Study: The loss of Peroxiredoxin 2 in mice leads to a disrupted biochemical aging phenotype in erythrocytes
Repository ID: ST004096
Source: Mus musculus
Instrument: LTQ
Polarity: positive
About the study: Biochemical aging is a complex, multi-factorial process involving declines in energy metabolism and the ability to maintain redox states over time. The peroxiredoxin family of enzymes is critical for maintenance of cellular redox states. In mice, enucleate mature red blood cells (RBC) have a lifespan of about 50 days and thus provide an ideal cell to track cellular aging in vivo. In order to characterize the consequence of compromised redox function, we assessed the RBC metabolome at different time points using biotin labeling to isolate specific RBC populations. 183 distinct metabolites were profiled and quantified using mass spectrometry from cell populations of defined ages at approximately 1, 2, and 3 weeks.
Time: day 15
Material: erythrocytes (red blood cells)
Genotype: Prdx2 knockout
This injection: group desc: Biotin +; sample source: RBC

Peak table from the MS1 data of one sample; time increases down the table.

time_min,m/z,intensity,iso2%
5.97,239.2,2.3e4,-
5.97,194.2,2.1e4,-
5.97,586.4,2.0e4,-
5.97,259.2,2.0e4,-
5.97,656.3,2.0e4,-
5.97,316.3,1.9e4,-
5.97,158.2,1.6e4,-
5.97,757.7,1.6e4,-
5.97,874.5,1.6e4,-
5.97,633.2,1.5e4,-
5.97,870.7,1.4e4,-
5.97,897.6,1.4e4,-
5.97,694.2,1.2e4,-
5.97,480.1,1.1e4,-
5.98,835.2,4.0e4,-
5.98,703.6,2.1e4,-
5.98,283.0,1.7e4,-
5.98,336.3,1.6e4,-
5.98,762.5,7.0e4,-
5.98,494.8,6.8e4,-
5.98,524.1,3.8e4,-
5.98,402.3,2.1e4,-
5.98,249.2,1.4e4,-
5.99,794.5,8.0e4,-
5.99,459.3,5.2e4,-
5.99,399.3,4.3e4,-
5.99,621.4,4.0e4,-
5.99,468.0,4.0e4,-
5.99,302.2,1.7e4,-
5.99,342.3,1.6e4,-
6.00,496.4,3.9e4,-
6.00,796.5,6.5e4,-
6.00,625.7,5.2e4,-
6.00,820.6,4.8e4,-
6.00,635.2,4.3e4,-
6.00,778.6,2.7e4,-
6.00,527.9,1.9e4,-
6.00,866.7,1.7e4,-
6.00,873.5,1.3e4,-
6.01,624.5,7.2e4,-
6.01,622.3,6.5e4,-
6.01,456.1,6.4e4,-
6.01,524.5,4.6e4,-
6.01,625.2,3.7e4,-
6.01,846.9,3.0e4,-
6.01,608.6,1.6e4,-
6.02,762.7,7.4e4,-
6.02,873.1,4.2e4,-
6.02,605.4,3.6e4,-
6.02,405.2,2.2e4,-
6.02,891.3,4.7e4,-
6.02,745.4,4.3e4,-
6.02,825.2,4.1e4,-
6.02,603.9,3.6e4,-
6.02,575.3,2.9e4,-
6.02,857.3,2.7e4,-
6.02,403.4,1.9e4,-
6.02,676.5,1.7e4,-
6.02,579.5,1.3e4,-
6.03,528.4,6.9e4,-
6.03,821.7,3.9e4,-
6.03,506.3,3.6e4,-
6.03,525.2,2.7e4,-
6.03,771.5,2.2e4,-
6.03,611.7,1.9e4,-
6.03,386.2,1.6e4,-
6.04,130.2,6.4e4,-
6.04,364.5,6.2e4,-
6.04,759.2,5.6e4,-
6.04,517.6,3.3e4,-
6.04,312.3,2.9e4,-
6.04,497.0,2.6e4,-
6.04,844.1,2.2e4,-
6.04,533.8,1.7e4,-
6.04,463.4,1.5e4,-
6.04,645.2,1.3e4,-
6.04,512.4,7.6e4,20
6.04,824.5,5.2e4,-
6.04,798.7,4.1e4,-
6.04,129.1,4.1e4,-
6.04,985.0,3.1e4,-
6.04,681.9,2.9e4,-
6.04,479.3,2.5e4,-
6.04,673.4,2.3e4,-
6.04,385.4,1.8e4,-
6.04,542.0,1.7e4,-
6.04,631.9,1.6e4,-
6.04,671.8,1.2e4,-
6.05,527.6,4.8e4,-
6.05,208.3,3.1e4,-
6.05,779.6,2.1e4,-
6.05,303.9,1.9e4,-
6.05,348.2,1.9e4,-
6.05,499.1,1.3e4,-
6.06,780.6,2.0e4,-
6.06,877.1,1.3e4,-
6.06,773.2,1.2e4,-
6.06,634.1,1.2e4,-
6.07,367.5,3.6e4,-
6.07,133.1,3.5e4,-
6.07,797.8,2.6e4,-
6.07,524.1,2.5e4,-
6.07,587.1,2.0e4,-
6.07,510.2,1.8e4,-
6.07,792.5,1.6e4,-
6.07,986.4,1.4e4,-
6.07,116.2,1.1e4,-
6.07,166.2,5.5e4,-
6.07,336.5,3.3e4,-
6.07,250.3,1.7e4,-
6.07,717.1,1.6e4,-
6.07,270.1,1.5e4,-
6.07,465.2,1.3e4,-
6.07,707.7,1.3e4,-
6.07,742.2,1.2e4,-
6.07,313.2,1.1e4,-
6.08,662.2,3.1e4,-
6.08,743.8,2.1e4,-
6.08,872.5,2.0e4,-
6.08,388.2,1.6e4,-
6.08,592.6,1.5e4,-
6.08,696.1,1.5e4,-
6.08,533.3,1.5e4,-
6.08,381.3,1.5e4,-
6.08,475.3,1.4e4,-
6.08,370.3,1.3e4,-
6.08,186.3,6.1e4,-
6.08,216.4,2.4e4,-
6.08,302.3,2.3e4,-
6.08,374.5,1.6e4,-
6.08,657.9,1.5e4,-
6.08,429.3,1.4e4,-
6.09,898.5,4.1e4,-
6.09,840.7,3.3e4,-
6.09,783.5,2.8e4,-
6.09,542.4,2.6e4,-
6.09,305.0,2.3e4,-
6.09,299.0,2.2e4,-
6.09,861.7,2.2e4,-
6.09,854.9,2.1e4,-
6.09,610.2,1.8e4,-
6.09,478.0,1.8e4,-
6.09,457.2,1.7e4,-
6.09,716.3,1.6e4,-
6.09,363.2,1.5e4,-
6.10,179.2,3.4e4,-
6.10,490.3,3.2e4,-
6.10,647.2,2.8e4,-
6.10,747.6,2.6e4,-
6.10,476.2,2.1e4,-
6.10,467.3,2.0e4,-
6.10,258.2,1.5e4,-
6.10,904.7,1.4e4,-
6.10,916.2,1.3e4,-
6.10,340.4,1.2e4,-
6.10,326.7,7.6e4,-
6.10,414.0,5.5e4,-
6.10,833.5,5.3e4,-
6.10,424.4,4.9e4,-
6.10,846.3,4.4e4,-
6.10,832.6,3.4e4,-
6.10,189.0,3.2e4,-
6.10,852.9,2.9e4,-
6.10,233.1,2.8e4,-
6.10,334.8,2.8e4,-
6.10,646.7,2.8e4,-
6.10,775.4,2.4e4,-
6.10,901.9,2.2e4,-
6.10,554.6,1.6e4,-
6.10,767.8,1.6e4,-
6.11,752.3,7.7e4,-
6.11,467.9,6.8e4,-
6.11,738.2,4.9e4,-
6.11,896.5,4.6e4,-
6.11,330.0,4.3e4,-
6.11,843.4,3.2e4,-
6.11,893.6,3.2e4,-
6.11,507.3,3.1e4,-
6.11,834.1,3.1e4,-
6.11,517.3,3.1e4,-
6.11,483.5,2.8e4,-
6.11,336.9,2.7e4,-
6.11,228.3,2.5e4,-
6.11,859.4,2.3e4,-
6.11,860.4,2.1e4,-
6.11,235.0,2.0e4,-
6.11,323.7,1.9e4,-
6.11,851.6,1.8e4,-
6.11,690.0,1.8e4,-
6.11,510.5,1.6e4,-
6.11,905.8,1.5e4,-
6.11,309.0,1.4e4,-
6.11,540.1,1.2e4,-
6.12,330.7,7.0e4,-
6.12,681.2,4.9e4,-
6.12,691.5,3.6e4,-
6.12,703.3,2.8e4,-
6.12,303.2,2.7e4,-
6.12,718.2,2.7e4,-
6.12,720.8,2.5e4,-
6.12,872.1,2.4e4,-
6.12,778.5,1.7e4,-
6.12,755.3,1.7e4,-
6.12,693.4,1.4e4,-
6.12,275.3,1.3e4,-
6.12,339.2,1.3e4,-
6.12,237.3,1.2e4,-
6.12,328.7,7.7e4,-
6.12,332.7,3.3e4,-
6.12,661.7,2.8e4,-
6.12,659.2,2.5e4,-
6.12,430.2,2.1e4,-
6.12,264.1,1.8e4,-
6.12,244.2,1.8e4,-
6.12,238.2,1.8e4,-
6.12,696.6,1.6e4,-
6.12,247.1,1.4e4,-
6.12,291.1,1.3e4,-
6.12,138.2,1.2e4,-
6.12,380.4,1.2e4,-
6.12,716.0,1.1e4,-
6.13,399.2,3.6e4,-
6.13,885.3,3.1e4,-
6.13,254.0,2.5e4,-
6.13,357.3,1.9e4,-
6.13,341.0,1.9e4,-
6.13,688.0,1.8e4,-
6.13,884.0,1.6e4,-
6.13,288.1,1.5e4,-
6.13,437.4,1.2e4,-
6.14,526.1,8.6e4,-
6.14,776.4,5.5e4,-
6.14,428.0,4.8e4,-
6.14,900.5,4.2e4,-
6.14,895.6,4.0e4,-
6.14,849.6,3.9e4,-
6.14,894.4,3.5e4,-
6.14,529.2,2.9e4,-
6.14,774.3,2.8e4,-
6.14,320.6,2.8e4,-
6.14,322.9,2.7e4,-
6.14,851.3,2.6e4,-
6.14,899.6,2.5e4,-
6.14,525.0,2.4e4,-
6.14,328.0,2.4e4,-
6.14,316.4,2.1e4,-
6.14,159.1,1.7e4,-
6.14,874.5,1.3e4,-
6.15,637.6,7.9e4,-
6.15,615.6,6.7e4,-
6.15,876.5,5.6e4,-
6.15,201.8,4.7e4,-
6.15,659.7,4.4e4,-
6.15,455.4,3.8e4,-
6.15,862.2,3.0e4,-
6.15,506.2,2.5e4,-
6.15,538.2,2.3e4,-
6.15,875.4,2.3e4,-
6.15,314.6,2.0e4,-
6.15,845.8,2.0e4,-
6.15,903.6,1.7e4,-
6.15,231.1,1.6e4,-
6.15,373.3,1.4e4,-
6.15,664.4,1.4e4,-
6.15,616.1,6.7e4,-
6.15,897.5,3.6e4,-
6.15,286.1,2.6e4,-
6.15,923.5,2.6e4,-
6.15,733.8,2.2e4,-
6.15,540.5,1.8e4,-
6.15,780.4,1.6e4,-
6.15,243.1,1.6e4,-
6.16,819.3,8.5e4,-
6.16,329.9,5.5e4,-
6.16,332.2,4.2e4,-
6.16,496.2,4.2e4,-
6.16,219.0,4.0e4,-
6.16,467.0,3.8e4,-
6.16,485.7,3.6e4,-
6.16,190.2,3.3e4,-
6.16,382.1,3.0e4,-
6.16,784.8,3.0e4,-
6.16,745.5,3.0e4,-
6.16,448.2,2.8e4,-
6.16,574.4,2.5e4,-
6.16,730.2,1.9e4,-
6.16,663.2,1.9e4,-
6.16,461.5,1.9e4,-
6.16,640.3,1.8e4,-
6.16,717.5,1.7e4,-
6.16,260.2,1.7e4,-
6.16,713.7,1.7e4,-
6.16,578.8,1.3e4,-
6.16,263.1,1.3e4,-
6.16,643.2,1.2e4,-
6.17,431.4,8.5e4,-
6.17,483.2,8.5e4,-
6.17,822.6,7.2e4,-
6.17,838.4,7.1e4,-
6.17,302.8,6.9e4,-
6.17,434.1,6.7e4,-
6.17,821.4,6.6e4,-
6.17,503.2,6.6e4,-
6.17,427.2,6.5e4,-
6.17,312.4,6.0e4,-
6.17,415.2,5.4e4,-
6.17,400.7,5.1e4,-
6.17,375.3,4.8e4,-
6.17,770.4,4.7e4,-
6.17,777.3,4.5e4,-
6.17,323.4,4.4e4,-
6.17,831.6,4.4e4,-
6.17,278.2,4.2e4,-
6.17,837.3,4.2e4,-
6.17,850.6,4.1e4,-
6.17,818.4,3.9e4,-
6.17,313.3,3.8e4,-
6.17,718.7,3.5e4,-
6.17,191.1,3.1e4,-
6.17,489.4,3.1e4,-
6.17,704.4,2.7e4,-
6.17,310.1,2.4e4,-
6.17,464.0,2.4e4,-
6.17,881.2,2.2e4,-
6.17,735.6,2.0e4,-
6.17,535.6,2.0e4,-
6.17,546.2,1.9e4,-
6.17,878.3,1.9e4,-
6.17,847.8,1.9e4,-
6.17,346.1,1.8e4,-
6.17,469.1,1.8e4,-
6.17,343.3,1.7e4,-
6.17,596.0,1.6e4,-
6.17,370.2,1.5e4,-
6.17,913.4,1.4e4,-
6.17,302.1,6.7e4,-
6.17,593.5,6.5e4,-
6.17,721.8,4.6e4,-
6.17,571.5,4.1e4,-
6.17,605.2,4.0e4,-
6.17,509.3,3.7e4,-
6.17,568.4,3.6e4,-
6.17,404.3,3.0e4,-
6.17,482.4,3.0e4,-
6.17,508.2,3.0e4,-
6.17,709.1,2.8e4,-
6.17,871.4,2.7e4,-
6.17,879.7,2.7e4,-
6.17,511.3,2.6e4,-
6.17,644.4,2.6e4,-
6.17,701.0,2.5e4,-
6.17,220.8,2.5e4,-
6.17,772.4,2.4e4,-
6.17,883.0,2.3e4,-
6.17,536.4,2.2e4,-
6.17,290.2,2.1e4,-
6.17,524.1,2.1e4,-
6.17,317.4,2.1e4,-
6.17,685.3,1.8e4,-
6.17,367.3,1.6e4,-
6.17,460.0,1.4e4,-
6.17,128.3,1.4e4,-
6.18,240.2,2.7e4,-
6.18,567.5,2.4e4,-
6.18,301.2,2.4e4,-
6.18,451.6,2.2e4,-
6.18,614.8,1.8e4,-
6.18,296.0,1.8e4,-
6.18,734.6,1.7e4,-
6.18,680.5,1.4e4,-
6.19,405.4,3.3e4,-
6.19,318.0,3.1e4,-
6.19,416.3,3.0e4,-
6.19,621.4,2.9e4,-
6.19,222.0,2.6e4,-
6.19,480.3,2.3e4,-
6.19,289.1,2.0e4,-
6.19,249.1,1.7e4,-
6.19,487.0,1.6e4,-
6.19,762.8,1.4e4,-
6.19,868.4,1.3e4,-
6.19,549.5,6.0e4,-
6.19,304.3,5.3e4,-
6.19,364.3,4.4e4,-
6.19,510.3,4.0e4,-
6.19,225.1,3.2e4,-
6.19,385.3,3.2e4,-
6.19,520.0,3.1e4,-
6.19,384.3,3.1e4,-
6.19,406.6,2.9e4,-
6.19,582.7,2.8e4,-
6.19,227.0,2.8e4,-
6.19,739.5,2.8e4,-
6.19,842.5,2.6e4,-
6.19,622.8,2.6e4,-
6.19,797.5,2.6e4,-
6.19,756.2,2.5e4,-
6.19,486.0,2.4e4,-
6.19,535.9,2.0e4,-
6.19,564.5,2.0e4,-
